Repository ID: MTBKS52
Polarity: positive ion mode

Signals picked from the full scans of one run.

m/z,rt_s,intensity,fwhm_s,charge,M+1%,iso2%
151.099,730,9.1e0,2,-,-,-
459.336,730,2.8e1,9,-,-,-
322.300,730,2.2e1,2,-,-,-
371.289,731,4.8e1,3,-,-,-
352.316,731,2.6e1,9,-,-,-
358.276,731,2.1e1,4,-,-,-
117.963,731,1.0e1,4,-,-,-
336.295,731,5.1e1,6,-,-,-
156.998,731,9.1e0,4,-,-,-
241.893,732,2.0e1,5,-,-,-
381.349,732,2.0e1,5,-,-,-
184.990,732,3.4e1,8,-,-,-
182.970,732,2.7e1,4,-,-,-
113.971,733,2.6e1,5,-,-,-
130.972,733,1.1e1,2,-,-,-
102.095,733,1.1e1,7,-,-,-
337.273,733,1.4e1,6,-,-,-
128.956,734,1.7e1,4,-,-,-
112.520,734,2.2e1,11,-,-,-
597.299,735,2.4e1,6,-,-,-
488.365,735,1.7e1,3,-,-,-
100.016,735,1.5e1,8,-,-,-
184.988,736,3.5e1,4,-,-,-
158.966,736,2.4e1,5,-,-,-
241.887,736,1.9e1,4,-,-,-
145.955,736,1.6e1,3,-,-,-
141.004,736,1.8e1,3,-,-,-
115.970,737,2.5e1,17,-,-,-
144.987,738,1.2e1,8,-,-,-
415.309,739,2.5e1,6,-,-,-
327.257,739,1.3e1,5,-,-,-
113.968,739,3.4e1,37,-,-,-
113.019,739,2.2e1,14,-,-,-
165.990,739,9.1e0,8,-,-,-
138.984,739,9.1e0,3,-,-,-
337.281,741,1.1e1,2,-,-,-
139.992,741,5.0e1,22,-,-,-
223.993,741,1.4e1,3,-,-,-
141.963,742,5.5e1,4,-,-,-
433.247,742,3.0e1,7,-,-,-
415.233,742,2.8e1,6,-,-,-
128.960,742,1.4e1,5,-,-,-
394.352,742,1.4e1,4,-,-,-
130.967,742,1.1e1,3,-,-,-
557.441,742,1.0e1,4,-,-,-
117.973,742,9.4e0,5,-,-,-
145.965,743,1.8e1,3,-,-,-
201.012,743,1.5e1,4,-,-,-
480.314,744,5.2e1,8,-,-,-
178.994,744,1.3e1,5,-,-,-
100.013,744,1.5e1,4,-,-,-
102.092,744,1.1e1,4,-,-,-
143.961,745,3.0e1,9,-,-,-
561.404,745,1.9e1,8,-,-,-
468.402,746,1.5e1,4,-,-,-
469.411,746,9.1e0,4,-,-,-
313.906,748,9.7e0,5,-,-,-
125.968,748,9.1e0,4,-,-,-
100.511,748,3.8e1,22,-,-,-
128.959,748,1.5e1,13,-,-,-
141.962,749,4.9e1,11,-,-,-
158.968,749,2.4e1,13,-,-,-
512.429,750,4.2e1,8,-,-,-
101.013,750,9.1e0,3,-,-,-
111.523,751,4.1e1,43,-,-,-
101.511,751,1.3e1,6,-,-,-
112.521,751,2.8e1,19,-,-,-
243.896,751,1.9e1,4,-,-,-
241.890,751,1.7e1,8,-,-,-
142.997,751,1.4e1,7,-,-,-
335.262,752,3.2e1,5,-,-,-
186.991,752,2.1e1,4,-,-,-
557.444,752,1.2e1,3,-,-,-
145.957,753,1.6e1,7,-,-,-
184.990,753,4.6e1,23,-,-,-
110.022,753,3.1e1,37,-,-,-
480.326,754,3.2e1,5,-,-,-
556.441,755,3.0e1,5,-,-,-
451.379,755,2.1e1,3,-,-,-
340.366,755,3.0e1,10,-,-,-
513.422,755,1.9e1,4,-,-,-
526.428,755,1.4e1,7,-,-,-
115.969,756,2.6e1,12,-,-,-
101.073,756,1.4e1,4,-,-,-
145.965,756,1.7e1,6,-,-,-
140.999,757,2.6e1,13,-,-,-
113.018,757,2.2e1,16,-,-,-
452.380,758,2.0e1,4,-,-,-
600.474,759,9.1e0,4,-,-,-
468.398,759,4.9e1,9,-,-,-
142.991,759,1.7e1,6,-,-,-
155.009,759,1.1e1,8,-,-,-
512.433,760,5.2e1,5,-,-,-
154.973,760,1.6e1,3,-,-,-
471.269,760,2.3e1,4,-,-,-
149.028,761,2.6e1,17,-,-,-
438.380,761,1.8e1,9,-,-,-
101.074,761,1.4e1,7,-,-,-
340.368,761,3.2e1,3,-,-,-
451.369,761,2.7e1,4,-,-,-
407.351,762,2.6e1,6,-,-,-
561.402,762,1.2e1,4,-,-,-
165.993,763,1.5e1,7,-,-,-
495.391,763,1.3e1,2,-,-,-
567.201,763,9.1e0,5,-,-,-
101.010,763,9.1e0,5,-,-,-
141.968,764,5.3e1,2,-,-,-
338.289,764,4.9e1,8,1,25,-
128.956,764,9.1e0,4,-,-,-
223.991,764,1.3e1,6,-,-,-
430.331,765,2.7e1,14,-,-,-
469.401,765,1.9e1,6,-,-,-
489.272,765,3.0e1,6,-,-,-
102.096,766,1.0e1,6,-,-,-
182.973,766,3.7e1,8,-,-,-
145.962,767,1.5e1,5,-,-,-
338.281,767,4.2e1,3,-,-,-
184.988,767,3.9e1,4,-,-,-
407.348,767,3.8e1,9,-,-,-
452.395,767,2.0e1,6,-,-,-
142.993,767,1.6e1,5,-,-,-
100.014,767,1.5e1,10,-,-,-
101.507,767,1.1e1,6,-,-,-
112.972,767,9.1e0,3,-,-,-
491.282,768,3.4e1,16,1,35,-
531.269,768,2.3e1,8,-,-,-
139.993,768,5.9e1,24,-,-,-
451.370,768,1.8e1,4,-,-,-
513.423,768,1.0e1,3,-,-,-
340.366,769,3.1e1,4,-,-,-
424.367,769,3.1e1,5,-,-,-
512.434,769,2.5e1,7,-,-,-
140.954,769,1.0e1,4,-,-,-
363.313,770,4.1e1,18,-,-,-
101.511,770,1.0e1,12,-,-,-
184.992,770,4.6e1,13,-,-,-
113.970,770,3.3e1,3,-,-,-
363.322,770,3.3e1,4,-,-,-
165.993,770,1.3e1,3,-,-,-
509.292,771,5.3e1,8,-,-,-
115.966,771,2.8e1,3,-,-,-
565.206,771,2.6e1,5,-,-,-
223.995,771,2.4e1,9,-,-,-
143.966,771,3.4e1,6,-,-,-
469.116,771,9.1e0,4,-,-,-
141.964,772,5.4e1,8,-,-,-
149.025,772,1.4e1,8,-,-,-
100.016,772,1.4e1,2,-,-,-
201.011,772,1.1e1,11,-,-,-
100.964,772,9.7e0,6,-,-,-
117.965,773,1.4e1,11,-,-,-
128.958,773,9.0e0,5,-,-,-
385.299,773,4.1e1,4,-,-,-
408.368,773,2.9e1,12,-,-,-
113.968,774,2.8e1,9,-,-,-
451.358,774,1.6e1,4,-,-,-
157.000,774,1.0e1,5,-,-,-
340.369,774,3.2e1,3,-,-,-
512.417,774,2.1e1,5,-,-,-
228.235,775,1.5e1,3,-,-,-
531.434,775,1.1e1,4,-,-,-
338.282,775,4.8e1,5,-,-,-
394.361,775,1.8e1,5,-,-,-
471.247,775,1.6e1,4,-,-,-
184.988,776,4.2e1,7,-,-,-
711.476,776,1.9e1,3,-,-,-
165.993,776,1.5e1,5,-,-,-
659.365,776,1.0e1,4,-,-,-
385.304,776,5.1e1,5,-,-,-
313.916,776,1.0e1,4,-,-,-
532.418,776,1.0e1,4,-,-,-
340.364,777,3.3e1,4,-,-,-
186.978,777,2.2e1,3,-,-,-
100.015,777,1.3e1,5,-,-,-
465.722,777,1.0e1,4,-,-,-
111.523,778,4.5e1,28,-,-,-
182.969,778,3.0e1,5,-,-,-
408.375,778,2.6e1,5,-,-,-
158.962,778,1.8e1,5,-,-,-
243.893,778,2.7e1,8,-,-,-
549.409,778,1.7e1,4,-,-,-
128.958,778,1.1e1,4,-,-,-
138.983,778,1.0e1,5,-,-,-
241.894,779,1.9e1,3,-,-,-
158.969,779,1.8e1,7,-,-,-
531.405,779,3.2e1,3,-,-,-
140.997,779,2.9e1,13,-,-,-
340.360,780,2.8e1,3,-,-,-
182.973,780,3.1e1,6,-,-,-
153.959,780,9.7e0,8,-,-,-
471.268,780,9.1e0,3,-,-,-
263.247,781,3.2e1,6,-,-,-
429.334,781,2.9e1,6,-,-,-
556.435,781,1.1e1,3,-,-,-
451.379,781,9.1e0,5,-,-,-
141.964,781,4.6e1,7,-,-,-
873.508,781,2.2e1,5,-,-,-
269.976,781,1.1e1,4,-,-,-
532.409,782,2.0e1,5,-,-,-
614.481,782,1.2e1,4,-,-,-
435.261,783,4.9e1,6,-,-,-
184.987,783,4.5e1,6,-,-,-
186.985,783,2.4e1,5,-,-,-
245.234,783,1.2e1,4,-,-,-
143.965,783,4.0e1,4,-,-,-
570.464,783,2.4e1,9,-,-,-
488.162,783,2.1e1,4,-,-,-
491.178,784,4.2e1,4,-,-,-
873.528,784,2.5e1,6,-,-,-
436.263,784,2.5e1,5,-,-,-
340.365,784,2.8e1,3,-,-,-
264.243,784,1.0e1,6,-,-,-
409.096,784,9.1e0,6,-,-,-
139.993,785,5.3e1,22,-,-,-
895.496,785,1.3e1,5,-,-,-
531.405,785,4.5e1,8,-,-,-
165.988,785,1.7e1,8,-,-,-
144.990,786,1.6e1,6,-,-,-
101.509,786,1.5e1,8,-,-,-
874.520,786,1.4e1,6,-,-,-
284.919,786,1.1e1,6,-,-,-
614.496,786,1.3e1,7,-,-,-
130.969,787,9.1e0,5,-,-,-
435.257,787,6.0e1,23,-,-,-
418.249,787,2.9e1,9,-,-,-
457.244,787,2.9e1,16,-,-,-
492.169,787,1.1e1,6,-,-,-
141.001,788,3.0e1,5,-,-,-
115.969,788,2.6e1,23,-,-,-
113.970,788,2.5e1,12,-,-,-
429.327,788,2.5e1,5,-,-,-
869.489,788,1.6e1,4,-,-,-
143.965,789,4.4e1,15,-,-,-
493.185,789,1.8e1,3,-,-,-
100.015,789,1.8e1,9,-,-,-
870.510,789,1.0e1,6,-,-,-
243.891,789,2.6e1,4,-,-,-
526.445,792,2.6e1,4,-,-,-
639.136,792,1.6e1,6,-,-,-
489.175,792,1.5e1,4,-,-,-
917.530,793,5.5e1,4,-,-,-
541.199,793,4.5e1,3,-,-,-
112.522,794,2.3e1,7,-,-,-
137.969,794,9.1e0,4,-,-,-
973.453,795,2.1e1,4,-,-,-
939.487,795,9.1e0,7,-,-,-
509.293,795,4.2e1,14,-,-,-
484.276,795,3.3e1,12,-,-,-
158.970,795,2.1e1,4,-,-,-
101.013,795,9.1e0,7,-,-,-
271.099,796,2.6e1,6,-,-,-
223.997,796,2.3e1,12,-,-,-
538.192,796,2.1e1,7,-,-,-
492.279,796,1.9e1,4,-,-,-
313.265,797,3.1e1,6,-,-,-
243.897,797,2.3e1,5,-,-,-
639.111,797,1.8e1,7,-,-,-
947.527,797,1.7e1,3,-,-,-
338.286,797,4.6e1,7,1,33,-
536.195,797,3.1e1,8,-,-,-
487.372,797,2.8e1,4,-,-,-
158.963,797,1.8e1,4,-,-,-
579.213,797,1.5e1,6,-,-,-
640.137,797,1.1e1,5,-,-,-
290.613,798,4.9e1,6,-,-,-
473.271,798,4.1e1,5,-,-,-
141.962,798,3.4e1,4,-,-,-
1019.444,798,1.3e1,4,1,54,-
137.972,798,1.2e1,5,-,-,-
138.981,798,1.1e1,3,-,-,-
537.200,798,5.0e1,8,-,-,-
966.535,798,4.9e1,8,-,-,-
491.280,798,4.9e1,7,-,-,-
493.171,798,1.5e1,8,-,-,-
491.287,799,5.2e1,4,-,-,-
101.073,799,1.8e1,16,-,-,-
291.121,799,1.4e1,8,-,-,-
263.244,799,3.0e1,4,-,-,-
509.424,799,9.1e0,5,-,-,-
543.204,800,1.6e1,10,-,-,-
512.728,800,1.1e1,5,-,-,-
101.508,800,1.0e1,5,-,-,-
353.265,800,1.0e1,5,-,-,-
506.265,800,3.9e1,10,-,-,-
578.196,800,3.5e1,10,-,-,-
565.214,800,9.8e0,6,-,-,-
304.978,801,2.9e1,5,-,-,-
300.981,801,2.2e1,8,-,-,-
685.114,801,1.6e1,5,-,-,-
284.913,801,1.1e1,3,-,-,-
290.618,801,4.8e1,7,-,-,-
336.334,801,2.4e1,5,-,-,-
482.416,802,2.2e1,6,-,-,-
541.186,802,5.4e1,4,-,-,-
532.384,802,1.1e1,8,-,-,-
448.267,803,5.5e1,5,-,-,-
541.197,803,5.1e1,10,-,-,-
484.285,803,2.9e1,5,-,-,-
449.258,803,1.3e1,8,-,-,-
111.115,803,1.2e1,5,-,-,-
512.738,803,1.0e1,8,-,-,-
111.524,804,5.2e1,22,-,-,-
141.001,804,3.4e1,5,-,-,-
579.201,804,1.6e1,4,-,-,-
114.018,804,9.1e0,3,-,-,-
291.613,805,2.2e1,7,-,-,-
536.182,805,2.1e1,5,-,-,-
947.533,805,1.3e1,7,-,-,-
186.987,806,2.5e1,11,-,-,-
115.970,806,2.4e1,6,-,-,-
457.235,806,1.6e1,4,-,-,-
155.011,806,1.6e1,6,-,-,-
241.895,806,1.6e1,5,-,-,-
509.297,807,2.9e1,12,-,-,-
338.284,807,2.6e1,7,-,-,-
110.021,807,2.3e1,25,-,-,-
269.109,807,1.2e1,4,-,-,-
145.960,808,1.7e1,6,-,-,-
139.994,808,5.9e1,17,-,-,-
182.970,808,3.3e1,5,-,-,-
263.245,808,2.8e1,7,-,-,-
443.344,808,2.7e1,6,-,-,-
115.967,808,2.4e1,5,-,-,-
1021.458,808,2.2e1,6,-,-,-
512.239,808,1.8e1,3,-,-,-
158.968,808,1.5e1,3,-,-,-
336.330,809,3.2e1,6,-,-,-
444.346,809,1.3e1,5,-,-,-
541.188,809,5.0e1,4,-,-,-
113.965,809,1.8e1,8,-,-,-
112.518,810,2.4e1,4,-,-,-
510.315,810,1.2e1,5,-,-,-
639.133,810,2.0e1,6,-,-,-
137.971,810,1.1e1,3,-,-,-
112.521,811,2.8e1,29,-,-,-
418.252,811,3.0e1,13,-,-,-
966.527,811,2.9e1,8,-,-,-
511.234,811,2.0e1,4,-,-,-
111.120,811,1.0e1,11,-,-,-
141.959,812,2.4e1,2,-,-,-
918.506,812,1.3e1,3,-,-,-
487.369,812,2.1e1,6,-,-,-
158.966,812,1.2e1,4,-,-,-
582.207,812,1.1e1,4,-,-,-
579.207,813,1.5e1,6,-,-,-
269.967,813,1.0e1,14,-,-,-
111.523,814,5.1e1,23,-,-,-
290.618,814,3.8e1,4,-,-,-
270.607,814,2.0e1,4,-,-,-
100.014,814,1.7e1,17,-,-,-
154.969,814,1.4e1,8,-,-,-
438.389,814,1.4e1,10,-,-,-
713.201,814,1.0e1,8,-,-,-
125.974,814,9.1e0,7,-,-,-
140.998,815,3.2e1,14,-,-,-
435.252,815,2.9e1,11,-,-,-
115.972,815,2.3e1,5,-,-,-
987.523,815,1.3e1,5,-,-,-
143.964,815,4.9e1,10,-,-,-
578.204,815,2.8e1,6,-,-,-
536.200,815,2.3e1,8,-,-,-
482.403,815,1.3e1,4,-,-,-
541.196,816,5.7e1,16,-,-,-
506.268,816,2.8e1,11,-,-,-
145.961,816,1.5e1,4,-,-,-
1022.460,816,1.3e1,4,-,-,-
537.197,817,2.9e1,3,-,-,-
223.996,817,2.2e1,6,-,-,-
263.247,817,3.2e1,4,-,-,-
966.540,818,3.4e1,2,-,-,-
421.358,818,1.0e1,6,-,-,-
448.264,818,5.8e1,19,-,-,-
263.242,818,3.1e1,13,-,-,-
443.342,818,1.6e1,10,-,-,-
302.982,819,5.7e1,3,-,-,-
243.893,819,2.8e1,10,-,-,-
538.188,819,1.6e1,6,-,-,-
101.013,819,1.2e1,6,-,-,-
304.978,819,2.1e1,5,-,-,-
538.203,819,1.5e1,6,-,-,-
117.966,819,1.4e1,6,-,-,-
512.238,819,1.2e1,3,-,-,-
101.511,819,1.1e1,11,-,-,-
142.992,820,2.0e1,4,-,-,-
291.614,820,1.8e1,5,-,-,-
457.229,820,1.2e1,4,-,-,-
165.991,821,1.9e1,11,-,-,-
579.190,821,1.4e1,5,-,-,-
277.224,821,3.7e1,6,-,-,-
270.605,821,1.7e1,5,-,-,-
141.963,822,2.4e1,3,-,-,-
182.970,823,4.1e1,4,-,-,-
482.399,823,1.5e1,7,-,-,-
313.914,823,1.2e1,11,-,-,-
524.367,823,4.7e1,3,-,-,-
512.408,823,1.1e1,3,-,-,-
243.889,824,2.6e1,5,-,-,-
101.072,824,2.1e1,5,-,-,-
102.098,824,1.0e1,3,-,-,-
468.398,826,1.6e1,5,-,-,-
